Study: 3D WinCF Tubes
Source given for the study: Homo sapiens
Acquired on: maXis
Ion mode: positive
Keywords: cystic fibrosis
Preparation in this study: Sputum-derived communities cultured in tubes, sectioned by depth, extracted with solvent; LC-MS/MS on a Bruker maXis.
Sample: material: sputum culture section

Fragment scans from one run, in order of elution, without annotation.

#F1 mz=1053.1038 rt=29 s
+++ [over 50%]: m/z 922.009
++ [10 to 50%]: m/z 923.009 132.102
+ [up to 10%]: m/z 924.024 922.516 742.743 700.266 171.056

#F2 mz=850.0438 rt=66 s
+++ [over 50%]: m/z 807.999
++ [10 to 50%]: m/z 850.047 809.116 808.999 765.945 633.897 494.732 487.942 470.691 463.872 460.884 371.125 369.109 166.950

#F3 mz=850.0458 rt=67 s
+++ [over 50%]: m/z 808.002
++ [10 to 50%]: m/z 810.001 809.045 809.001 741.930 529.930 523.898 520.831 508.672 492.069 482.949 365.969 356.074
+ [up to 10%]: m/z 701.776

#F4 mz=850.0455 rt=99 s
+++ [over 50%]: m/z 808.001
++ [10 to 50%]: m/z 837.752 810.025 809.004 528.938 370.141
+ [up to 10%]: m/z 656.950 647.719 617.399 590.054 554.133 523.948 247.024 112.898

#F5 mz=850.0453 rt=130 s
+++ [over 50%]: m/z 807.997
++ [10 to 50%]: m/z 808.993 794.556 722.774 615.440 556.423 535.840 490.673 476.926 432.822 351.240 318.064 168.041 107.970

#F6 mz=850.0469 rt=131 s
+++ [over 50%]: m/z 807.994
++ [10 to 50%]: m/z 809.000 689.910 683.097 667.410 615.085 577.890 481.242 475.967 371.128 240.088 239.100 225.039 194.021

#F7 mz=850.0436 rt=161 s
+++ [over 50%]: m/z 808.001
++ [10 to 50%]: m/z 809.107 809.002 807.536 684.085 568.137 479.056 441.521 410.061 239.094 204.058 203.034 136.061 134.032

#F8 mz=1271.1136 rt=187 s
+++ [over 50%]: m/z 350.116
++ [10 to 50%]: m/z 922.000 351.118 160.044
+ [up to 10%]: m/z 1236.898 1173.613 394.083 372.092 352.114 346.040 192.047 191.083 174.055 161.050

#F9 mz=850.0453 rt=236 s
+++ [over 50%]: m/z 808.003
++ [10 to 50%]: m/z 812.690 808.996 808.089 724.164 705.863 628.040 614.099 555.219 391.219 302.145 301.089 241.087 204.097

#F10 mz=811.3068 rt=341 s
+++ [over 50%]: m/z 426.139 425.137
++ [10 to 50%]: m/z 740.886 594.850 531.075 470.157 428.137 427.130 413.263 409.161 390.952 332.019 325.194 289.185

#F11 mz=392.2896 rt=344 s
+++ [over 50%]: m/z 149.024
++ [10 to 50%]: m/z 303.185 236.969 206.130 190.996 164.932 150.028 145.050 135.010 121.034 101.058
+ [up to 10%]: m/z 331.216 277.097 100.073

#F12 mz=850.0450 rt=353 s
+++ [over 50%]: m/z 807.999
++ [10 to 50%]: m/z 793.011 637.260 369.120 299.061 116.056
+ [up to 10%]: m/z 525.209 460.957 439.952 413.268 225.045 221.084 135.002 116.074

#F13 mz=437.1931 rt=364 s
+++ [over 50%]: m/z 437.193
++ [10 to 50%]: m/z 308.222 303.121 265.115 223.004 202.106 184.924 184.003 168.038 157.079 140.069 135.077 108.026 104.104

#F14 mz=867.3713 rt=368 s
+++ [over 50%]: m/z 453.167
++ [10 to 50%]: m/z 455.168 454.171
+ [up to 10%]: m/z 437.196

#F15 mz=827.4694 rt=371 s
+++ [over 50%]: m/z 437.191
++ [10 to 50%]: m/z 737.470 653.332 649.943 645.986 439.199 438.201 437.284 393.388 184.073 176.073 149.008 135.003 133.086

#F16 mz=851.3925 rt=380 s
+++ [over 50%]: m/z 437.193
++ [10 to 50%]: m/z 808.000 438.195
+ [up to 10%]: m/z 809.006 761.545 707.332 549.482 524.244 451.395 436.299 419.278 374.079 227.038 186.072

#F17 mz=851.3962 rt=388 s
+++ [over 50%]: m/z 437.194
++ [10 to 50%]: m/z 808.998 808.000 438.197 159.098
+ [up to 10%]: m/z 671.643 593.541 521.230 439.192 303.151 299.212 209.192 174.002 168.041

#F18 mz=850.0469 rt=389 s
+++ [over 50%]: m/z 808.000 437.195
++ [10 to 50%]: m/z 808.995 702.382 683.311 575.502 474.758 438.193 413.203 304.045 281.926 204.086 184.075 101.068

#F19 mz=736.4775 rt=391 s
+++ [over 50%]: m/z 437.192
++ [10 to 50%]: m/z 676.293 661.339 637.024 560.468 550.489 438.197 356.888 333.219 323.266 323.161 322.274 238.885 184.074

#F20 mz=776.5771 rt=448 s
+++ [over 50%]: m/z 184.074
++ [10 to 50%]: m/z 694.983 693.988 633.581 601.456 392.289 339.292 313.273 284.995 264.268 221.132 149.054 135.003 45.027

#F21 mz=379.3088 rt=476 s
+++ [over 50%]: m/z 379.310
++ [10 to 50%]: m/z 184.079 182.084
+ [up to 10%]: m/z 347.365 296.207 264.232 251.049 232.077 188.076 183.082 166.122 125.000 123.121 105.070

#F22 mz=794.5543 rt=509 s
+++ [over 50%]: m/z 184.073
++ [10 to 50%]: m/z 791.583 737.475 618.526 617.513 610.445 606.555 605.543 536.436 535.429 508.776 373.280 186.079 185.076

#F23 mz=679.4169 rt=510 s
+++ [over 50%]: m/z 679.417
++ [10 to 50%]: m/z 184.071
+ [up to 10%]: m/z 663.457 607.396 551.341 529.303 434.188 370.314 324.189 319.267 286.305 268.123 267.145 267.120

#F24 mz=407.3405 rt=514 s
+++ [over 50%]: m/z 407.341
++ [10 to 50%]: m/z 264.263 184.073
+ [up to 10%]: m/z 405.353 391.347 361.265 292.313 290.935 265.270 238.953 163.013 136.123 133.085 130.062

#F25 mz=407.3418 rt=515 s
+++ [over 50%]: m/z 407.341
++ [10 to 50%]: m/z 184.071
+ [up to 10%]: m/z 327.093 321.174 306.950 293.205 246.943 213.937 183.089 182.084 166.065 91.053 88.094 86.094

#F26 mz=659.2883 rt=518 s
+++ [over 50%]: m/z 659.287
++ [10 to 50%]: m/z 639.309 583.252
+ [up to 10%]: m/z 638.313 584.263 582.247 581.245 526.179 525.179 521.455 352.034 337.028 254.977 124.075

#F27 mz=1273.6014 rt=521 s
+++ [over 50%]: m/z 637.306
++ [10 to 50%]: m/z 638.308 581.244
+ [up to 10%]: m/z 1273.596 883.526 817.679 782.558 659.288 638.555 637.409 552.880 495.435 348.942 347.917

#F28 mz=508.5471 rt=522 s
+++ [over 50%]: m/z 508.543
++ [10 to 50%]: m/z 502.500 475.322 423.252 365.126 339.164 284.290 257.260 186.080 165.121 130.128 127.107 121.098 87.024

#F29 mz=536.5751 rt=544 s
+++ [over 50%]: m/z 536.576
++ [10 to 50%]: m/z 534.829 397.380 397.356 284.337 284.292 282.089 277.209 275.000 264.265 220.148 200.200 197.113 184.072

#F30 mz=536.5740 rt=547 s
+++ [over 50%]: m/z 536.574
++ [10 to 50%]: m/z 397.369 366.384 296.176 284.290 251.159 234.122 177.160 169.161 151.107 109.107 107.090 105.063 95.086

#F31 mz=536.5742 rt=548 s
+++ [over 50%]: m/z 536.577
++ [10 to 50%]: m/z 284.292 193.048
+ [up to 10%]: m/z 520.498 398.373 397.444 397.373 379.683 282.289 271.258 267.119 256.262 167.071 111.116

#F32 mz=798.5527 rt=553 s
+++ [over 50%]: m/z 184.074
++ [10 to 50%]: m/z 784.588 185.072
+ [up to 10%]: m/z 798.557 796.583 796.545 661.615 659.592 655.560 613.488 589.552 321.327 192.007 186.072

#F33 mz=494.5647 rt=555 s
+++ [over 50%]: m/z 494.564
++ [10 to 50%]: m/z 270.287
+ [up to 10%]: m/z 491.404 290.888 289.330 270.336 242.254 236.165 225.096 215.204 184.083 123.119 121.063 95.086

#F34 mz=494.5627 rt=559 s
+++ [over 50%]: m/z 494.564
+ [up to 10%]: m/z 492.458 399.921 305.221 256.263 242.242 233.111 210.186 198.777 193.103 184.071 149.028 124.080 101.066

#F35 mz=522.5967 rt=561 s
+++ [over 50%]: m/z 522.598
++ [10 to 50%]: m/z 479.261 476.510 469.239 330.066 310.320 263.135 227.173 226.218 213.132 201.146 184.077 181.041 120.083

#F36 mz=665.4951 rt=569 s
+++ [over 50%]: m/z 665.497
++ [10 to 50%]: m/z 551.314 353.239 304.104 299.174 286.214 267.090 264.271 259.200 210.088 188.103 186.080 101.078 87.041

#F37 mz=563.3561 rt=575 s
+++ [over 50%]: m/z 563.356 197.082 179.069
++ [10 to 50%]: m/z 561.389 561.316 560.391 504.326 451.223 392.212 391.206 239.090 151.075 140.031 133.063

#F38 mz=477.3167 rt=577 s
+++ [over 50%]: m/z 477.318 153.055
++ [10 to 50%]: m/z 389.149 365.192 298.026 255.062 238.256 220.142 200.099 193.048 185.116 154.066 122.088 79.054

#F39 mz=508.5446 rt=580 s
+++ [over 50%]: m/z 508.544
++ [10 to 50%]: m/z 284.293 256.263
+ [up to 10%]: m/z 465.354 355.380 308.299 261.203 222.123 211.152 195.096 124.974 109.105 102.091 88.073

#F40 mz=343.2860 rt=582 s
+++ [over 50%]: m/z 184.072
++ [10 to 50%]: m/z 341.270 296.304 265.271 264.268 256.283 241.158 226.084 185.079 161.072 114.090 109.097 86.096 85.102

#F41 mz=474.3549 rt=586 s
+++ [over 50%]: m/z 361.191
++ [10 to 50%]: m/z 474.355 417.255 365.189 362.226 362.198 305.129 249.072 171.065 153.054 135.042 125.058
+ [up to 10%]: m/z 418.262 306.130

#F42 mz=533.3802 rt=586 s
+++ [over 50%]: m/z 495.301
++ [10 to 50%]: m/z 533.384 531.396 496.304 474.321 362.194 361.189 297.245 284.295 272.084 270.315 185.073 149.134 142.087

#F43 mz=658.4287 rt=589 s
+++ [over 50%]: m/z 658.427
++ [10 to 50%]: m/z 598.408 546.320 426.257 374.154 310.165 292.152 274.143 256.132 150.125
+ [up to 10%]: m/z 655.476 486.292 293.161 184.055

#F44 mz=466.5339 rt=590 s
+++ [over 50%]: m/z 466.535
++ [10 to 50%]: m/z 464.419 242.280
+ [up to 10%]: m/z 426.299 425.374 424.259 411.258 405.290 266.301 210.111 198.074 137.097 109.103 101.068

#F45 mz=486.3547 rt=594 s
+++ [over 50%]: m/z 486.355
++ [10 to 50%]: m/z 375.234 374.232 263.104 262.106 223.117
+ [up to 10%]: m/z 483.369 433.339 374.292 195.094 185.067 181.085 167.107 149.120

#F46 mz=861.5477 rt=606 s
+++ [over 50%]: m/z 527.301 471.238 415.173
++ [10 to 50%]: m/z 859.536 731.417 675.344 637.299 582.235 581.234 563.227 528.300 472.240 416.183 283.018

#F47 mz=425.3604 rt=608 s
+++ [over 50%]: m/z 425.359
++ [10 to 50%]: m/z 423.395 293.930 195.100 162.053 102.065
+ [up to 10%]: m/z 309.281 308.348 301.834 292.315 170.109 166.109 160.075 124.082

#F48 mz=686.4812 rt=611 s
+++ [over 50%]: m/z 251.091
++ [10 to 50%]: m/z 684.637 325.162 311.125 309.162 308.147 307.156 270.103 269.102 252.096 234.086 223.096 205.089 109.103

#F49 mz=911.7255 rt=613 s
+++ [over 50%]: m/z 911.723 909.716
++ [10 to 50%]: m/z 908.691 908.539 907.705 839.670 824.642 780.122 690.527 543.340 460.198 307.982 186.142 83.106

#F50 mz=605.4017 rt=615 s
+++ [over 50%]: m/z 605.402
++ [10 to 50%]: m/z 545.376 494.281 493.275 225.073
+ [up to 10%]: m/z 546.402 496.268 489.306 433.263 226.077 197.082 184.068 179.068 151.074

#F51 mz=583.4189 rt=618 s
+++ [over 50%]: m/z 225.075
++ [10 to 50%]: m/z 581.382 463.295 385.195 300.282 250.165 212.231 197.085 189.054 180.074 179.067 178.047 166.096 157.156

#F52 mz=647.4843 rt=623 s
+++ [over 50%]: m/z 647.483
++ [10 to 50%]: m/z 575.619 507.437 373.180 335.213 264.271 184.072 80.949
+ [up to 10%]: m/z 645.465 339.292 244.137 194.140 185.081 124.086

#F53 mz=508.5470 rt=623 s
+++ [over 50%]: m/z 508.548
++ [10 to 50%]: m/z 256.262 210.105
+ [up to 10%]: m/z 460.347 390.201 361.073 340.358 337.284 298.246 257.264 192.033 175.149 99.044 88.077

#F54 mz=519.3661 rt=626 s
+++ [over 50%]: m/z 519.364
++ [10 to 50%]: m/z 407.240
+ [up to 10%]: m/z 409.251 408.246 339.160 298.345 296.115 295.117 285.307 277.112 270.317 234.266 166.088 95.086

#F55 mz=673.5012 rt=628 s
+++ [over 50%]: m/z 673.501
++ [10 to 50%]: m/z 671.468 561.416 335.222 241.260 149.023
+ [up to 10%]: m/z 631.466 597.437 563.404 467.407 340.290 203.139 172.075 108.078

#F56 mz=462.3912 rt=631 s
+++ [over 50%]: m/z 462.391 424.382 420.343 184.082
++ [10 to 50%]: m/z 403.251 335.112 270.322 242.286 213.112 209.210 198.113 189.116 162.998 127.067

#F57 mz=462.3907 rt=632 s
+++ [over 50%]: m/z 462.391
++ [10 to 50%]: m/z 460.329 443.407 421.346 420.342 354.313 325.165 323.172 247.165 232.134 174.036 152.177 148.114 127.089

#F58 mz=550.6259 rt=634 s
+++ [over 50%]: m/z 550.627
++ [10 to 50%]: m/z 508.542 497.278 475.291 441.215 416.320 415.317 363.173 309.127 307.101 298.348 251.047 201.073
+ [up to 10%]: m/z 254.047

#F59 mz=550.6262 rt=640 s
+++ [over 50%]: m/z 550.628
++ [10 to 50%]: m/z 433.319 405.324 377.296
+ [up to 10%]: m/z 548.493 547.625 519.970 507.481 505.485 497.283 453.366 307.113 284.287 190.049

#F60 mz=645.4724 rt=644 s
+++ [over 50%]: m/z 645.470
++ [10 to 50%]: m/z 642.615 582.594 534.411 508.346 503.512 363.168 331.190 313.268 283.728 255.269 247.168 117.069 87.041

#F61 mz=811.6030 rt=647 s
+++ [over 50%]: m/z 809.581 808.580 184.073
++ [10 to 50%]: m/z 811.602 808.535 807.570 768.544 751.523 712.539 643.533 323.113 196.864 175.128 101.096

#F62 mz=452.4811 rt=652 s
+++ [over 50%]: m/z 452.481
++ [10 to 50%]: m/z 228.234 88.075
+ [up to 10%]: m/z 450.261 409.329 284.297 231.112 223.123 201.203 196.131 182.150 158.960 107.084 103.094

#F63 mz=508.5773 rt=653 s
+++ [over 50%]: m/z 508.583
++ [10 to 50%]: m/z 465.336 398.239 382.329 352.199 312.330 308.330 306.264 282.282 256.311 256.264 215.119 93.069 85.104

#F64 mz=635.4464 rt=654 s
+++ [over 50%]: m/z 635.444
++ [10 to 50%]: m/z 633.598 633.436 579.422 523.322 521.306 515.524 462.273 309.281 255.234 226.060 193.983 136.109 107.090

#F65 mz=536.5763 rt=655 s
+++ [over 50%]: m/z 536.576 282.278
++ [10 to 50%]: m/z 299.305 284.295 283.281 281.300
+ [up to 10%]: m/z 495.405 399.349 376.938 319.278 270.318 266.272 262.246 95.086

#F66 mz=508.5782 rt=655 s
+++ [over 50%]: m/z 508.576
++ [10 to 50%]: m/z 506.575 506.340 469.951 453.392 324.317 284.293 270.319 264.278 256.265 165.086 148.083 144.078 117.134

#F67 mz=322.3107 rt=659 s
+++ [over 50%]: m/z 322.311
++ [10 to 50%]: m/z 320.313 248.104 238.112 223.096 213.115 212.101 180.142 169.058 166.124 160.090 158.099 111.062 110.058

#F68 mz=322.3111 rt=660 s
+++ [over 50%]: m/z 322.309
++ [10 to 50%]: m/z 153.073 110.059
+ [up to 10%]: m/z 320.178 236.211 217.989 213.110 208.188 184.128 174.128 120.074 111.066 111.001 97.049

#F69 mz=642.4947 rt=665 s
+++ [over 50%]: m/z 253.071 181.051
++ [10 to 50%]: m/z 535.323 283.263 254.073 235.061 225.075 209.081 207.067 191.069 181.085 163.075 156.062 109.060

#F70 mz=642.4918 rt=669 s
+++ [over 50%]: m/z 213.075
++ [10 to 50%]: m/z 640.581 640.513 536.564 309.137 284.224 254.081 253.073 214.084 213.005 209.078 207.071 181.050 167.070

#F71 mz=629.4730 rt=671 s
+++ [over 50%]: m/z 629.474
++ [10 to 50%]: m/z 627.597 584.524 426.161 393.239 371.236 313.282 293.215 286.322 271.943 261.225 215.055 213.077 144.078

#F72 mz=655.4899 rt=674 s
+++ [over 50%]: m/z 655.488
++ [10 to 50%]: m/z 374.242 339.291 240.110 119.076 85.101
+ [up to 10%]: m/z 642.419 440.320 376.248 319.285 277.207 195.070 179.829 165.935

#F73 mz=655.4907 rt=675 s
+++ [over 50%]: m/z 655.490
++ [10 to 50%]: m/z 617.509 432.235 339.293 338.275 319.225 225.072 177.118 109.099 109.072
+ [up to 10%]: m/z 544.365 356.164 199.175 133.095

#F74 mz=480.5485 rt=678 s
+++ [over 50%]: m/z 480.551
++ [10 to 50%]: m/z 437.189 282.280 275.185 263.161 261.178 256.257 252.864 229.230 228.229 195.017 177.115 174.052 97.064

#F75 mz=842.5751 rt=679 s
+++ [over 50%]: m/z 842.576
++ [10 to 50%]: m/z 840.512 786.493 782.571 564.491 475.275 396.177 364.182 319.222 318.168 261.198 226.955 201.099 184.070

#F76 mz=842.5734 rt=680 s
+++ [over 50%]: m/z 842.574
++ [10 to 50%]: m/z 805.408 782.565 781.569 364.173 359.209 348.170 346.162 291.162 268.824 226.955 226.066 216.919 86.096

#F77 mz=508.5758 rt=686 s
+++ [over 50%]: m/z 508.571
++ [10 to 50%]: m/z 469.381 371.160 354.392 314.092 285.344 284.296 264.266 249.126 227.041 205.127 176.074 89.059 81.066

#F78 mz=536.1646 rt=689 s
+++ [over 50%]: m/z 299.062
++ [10 to 50%]: m/z 519.142 504.113 503.111 415.036 400.283 344.977 300.058 299.307 283.291 282.281 281.052 264.753 150.046

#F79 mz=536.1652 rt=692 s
+++ [over 50%]: m/z 344.976 300.063 299.062 282.277 281.049 264.276 149.044
++ [10 to 50%]: m/z 370.023 283.048 266.305 184.080 167.054 138.088 86.102

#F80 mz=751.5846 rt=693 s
+++ [over 50%]: m/z 320.150
++ [10 to 50%]: m/z 749.542 749.494 748.516 710.384 638.762 321.152 292.157 274.145 256.133 184.074 177.163 153.135 147.001

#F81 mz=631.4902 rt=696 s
+++ [over 50%]: m/z 631.490
++ [10 to 50%]: m/z 629.655 629.368 585.533 563.560 377.254 323.292 319.217 301.023 273.282 270.986 221.132 181.095 95.084

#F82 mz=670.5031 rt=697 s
+++ [over 50%]: m/z 670.501
++ [10 to 50%]: m/z 667.585 636.859 610.509 559.379 558.384 337.215 311.284 283.316 280.213 203.139 135.003 110.100
+ [up to 10%]: m/z 312.298

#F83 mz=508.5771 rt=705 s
+++ [over 50%]: m/z 508.577
++ [10 to 50%]: m/z 505.513 465.406 447.297 289.178 268.270 257.301 256.308 242.282 238.827 226.221 98.917
+ [up to 10%]: m/z 479.317 282.276

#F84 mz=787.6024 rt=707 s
+++ [over 50%]: m/z 184.074
++ [10 to 50%]: m/z 787.613 185.075
+ [up to 10%]: m/z 783.571 672.568 578.508 524.375 504.350 243.222 203.125 166.127 151.178 146.982 69.982

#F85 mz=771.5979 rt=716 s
+++ [over 50%]: m/z 771.608 184.072
++ [10 to 50%]: m/z 769.597 768.649 627.526 626.504 335.140 314.191 307.080 227.200 195.003 164.008 146.989 96.085

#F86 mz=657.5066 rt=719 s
+++ [over 50%]: m/z 657.503
++ [10 to 50%]: m/z 339.285 320.224 319.233 307.274 299.229 299.181 283.270 265.174 201.166 193.079 153.152 131.037
+ [up to 10%]: m/z 306.129

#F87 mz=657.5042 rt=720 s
+++ [over 50%]: m/z 657.507
++ [10 to 50%]: m/z 566.457 375.248 373.327 353.274 319.222 299.252 293.256 252.039 245.222 166.119 121.102 107.049 89.057

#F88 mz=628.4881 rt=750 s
+++ [over 50%]: m/z 560.502
++ [10 to 50%]: m/z 562.513 561.501
+ [up to 10%]: m/z 572.585 560.699 559.916 524.512 486.393 421.928 315.249 281.272 263.236 111.122 86.097

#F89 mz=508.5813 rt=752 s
+++ [over 50%]: m/z 508.579
++ [10 to 50%]: m/z 505.337 468.215 466.510 388.323 354.145 326.328 313.187 223.105 133.079
+ [up to 10%]: m/z 465.521 439.294 282.270 281.045

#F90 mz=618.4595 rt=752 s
+++ [over 50%]: m/z 561.506 560.499
++ [10 to 50%]: m/z 616.573 616.482 562.508 494.578 264.269 246.226 235.188 156.106 149.049 135.003 133.084 121.100

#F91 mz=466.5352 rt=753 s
+++ [over 50%]: m/z 466.536
+ [up to 10%]: m/z 464.494 383.112 374.211 350.385 270.313 251.148 243.244 242.277 242.250 214.256 176.064 133.089 97.120
